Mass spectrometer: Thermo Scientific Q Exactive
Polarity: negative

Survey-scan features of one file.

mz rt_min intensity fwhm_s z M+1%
132.900 3.11 1.1e5 18 - -
107.050 3.11 1.1e5 29 - -
166.018 3.11 1.5e5 27 - -
260.104 3.11 1.2e5 21 - -
338.012 3.11 1.0e5 10 - -
515.101 3.12 3.1e5 9 1 26
98.967 3.12 2.4e5 34 - -
110.938 3.12 9.6e4 15 - -
199.805 3.13 5.4e5 4 - -
164.836 3.13 2.7e5 3 - -
201.802 3.13 1.1e5 4 - -
111.013 3.13 9.3e4 10 - -
518.101 3.14 2.6e5 11 1 23
86.024 3.14 1.0e5 60 - -
79.957 3.14 1.0e5 29 - -
220.971 3.14 9.3e4 31 - -
371.104 3.14 9.4e4 17 - -
293.028 3.15 1.0e5 12 - -
153.868 3.15 1.4e5 9 - -
180.077 3.17 1.6e5 27 - -
250.981 3.17 4.5e5 12 - -
210.931 3.17 2.0e5 10 - -
208.934 3.19 4.4e5 12 - -
134.047 3.19 4.2e5 54 - -
252.978 3.21 1.8e5 12 - -
95.952 3.23 3.7e5 29 - -
111.013 3.23 9.6e4 9 - -
766.538 3.24 1.5e5 16 1 53
216.981 3.24 2.5e5 23 - -
116.071 3.24 2.0e5 47 - -
738.507 3.24 1.4e5 13 1 43
231.992 3.25 1.4e5 18 - -
887.555 3.25 1.3e5 13 - -
762.507 3.27 1.6e5 10 - -
138.019 3.29 4.3e5 76 - -
841.534 3.29 2.2e5 13 - -
195.976 3.30 4.5e5 18 - -
193.979 3.30 3.6e5 17 - -
99.008 3.30 1.7e5 2 - -
866.588 3.30 1.9e5 15 - -
303.979 3.30 9.8e4 20 - -
840.530 3.31 4.3e5 13 - -
842.541 3.31 2.2e5 13 - -
845.566 3.31 2.0e5 19 - -
301.982 3.32 1.1e5 19 - -
144.970 3.32 1.3e5 16 - -
142.973 3.33 4.0e5 17 - -
140.976 3.33 4.0e5 18 - -
99.008 3.33 2.0e5 2 - -
152.002 3.33 1.0e5 17 - -
844.562 3.34 3.7e5 19 - -
792.530 3.34 3.5e5 12 1 48
864.574 3.34 3.5e5 17 - -
818.530 3.34 3.3e5 12 1 44
87.972 3.34 1.9e5 17 - -
846.560 3.34 1.7e5 18 - -
864.529 3.34 1.1e5 13 - -
868.560 3.34 1.0e5 14 - -
197.973 3.34 2.4e5 17 - -
248.979 3.34 1.2e5 16 - -
98.024 3.35 2.0e5 45 - -
89.969 3.35 1.3e5 17 - -
865.577 3.36 1.9e5 16 - -
112.985 3.36 9.2e4 95 - -
841.578 3.37 4.0e5 16 1 34
814.515 3.37 1.1e5 14 - -
99.009 3.37 2.7e5 11 - -
103.040 3.37 2.5e5 33 - -
794.528 3.38 1.5e5 12 - -
116.972 3.38 1.0e5 37 - -
840.574 3.39 8.0e5 15 - -
100.004 3.40 1.9e5 29 - -
128.035 3.40 9.8e4 40 - -
130.087 3.40 4.4e5 48 - -
868.605 3.40 3.7e5 17 1 52
816.574 3.40 3.2e5 13 1 55
619.288 3.40 1.9e5 7 1 36
524.277 3.40 1.6e5 6 1 29
452.278 3.40 1.5e5 7 1 22
599.319 3.40 1.5e5 6 1 29
892.605 3.40 1.1e5 17 - -
208.061 3.41 4.7e5 14 - -
241.073 3.41 2.3e5 8 - -
241.012 3.41 1.2e5 14 - -
160.842 3.42 5.0e5 8 - -
95.025 3.43 3.7e5 37 - -
313.099 3.43 1.4e5 10 - -
583.380 3.43 1.4e5 6 - -
555.349 3.43 1.3e5 7 - -
603.348 3.43 9.6e4 7 - -
578.345 3.44 1.5e5 7 - -
260.044 3.45 1.5e5 27 - -
261.055 3.46 2.5e5 30 1 15
199.805 3.46 2.3e5 8 - -
303.146 3.46 2.1e5 10 1 18
273.066 3.46 1.9e5 11 - -
272.034 3.46 1.3e5 9 - -
227.067 3.46 9.6e4 14 - -
226.083 3.46 9.4e4 18 - -
197.808 3.46 5.1e5 8 - -
